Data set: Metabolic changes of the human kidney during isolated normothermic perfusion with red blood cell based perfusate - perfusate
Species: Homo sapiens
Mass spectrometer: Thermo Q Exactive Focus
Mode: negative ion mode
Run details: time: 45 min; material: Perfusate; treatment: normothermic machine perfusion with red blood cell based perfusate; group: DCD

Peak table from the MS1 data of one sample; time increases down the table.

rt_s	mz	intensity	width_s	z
88	226.066	6.5e4	6	-
88	181.036	5.8e4	4	-
88	270.088	5.3e4	13	-
88	143.008	5.2e4	10	-
88	317.225	5.0e4	3	-
88	339.326	4.6e4	4	-
88	91.022	2.1e5	5	-
88	145.077	1.6e5	72	-
88	192.911	1.4e5	64	-
88	172.991	1.1e5	8	-
88	126.905	9.9e4	23	-
88	411.384	9.8e4	3	-
88	169.051	9.2e4	16	-
88	171.832	8.2e4	64	-
88	331.264	8.1e4	6	-
88	159.076	7.7e4	73	-
88	235.120	6.4e4	73	-
88	98.967	4.7e4	67	-
88	172.025	4.2e4	3	-
89	375.221	3.0e5	3	1
89	539.505	2.8e5	2	1
89	329.269	2.5e5	4	-
89	298.046	2.3e5	6	-
89	309.172	2.1e5	6	-
89	563.505	2.0e5	3	1
89	387.097	1.7e5	4	-
89	431.087	1.7e5	9	-
89	138.020	1.6e5	18	-
89	565.520	1.6e5	3	-
89	212.002	1.5e5	5	-
89	362.197	1.4e5	4	-
89	167.837	1.4e5	18	-
89	365.267	1.3e5	5	-
89	567.536	1.1e5	2	-
89	561.489	1.1e5	3	1
89	232.059	1.0e5	4	-
89	119.061	1.0e5	73	-
89	146.025	1.0e5	72	-
89	566.523	1.0e5	2	-
89	507.030	9.8e4	3	-
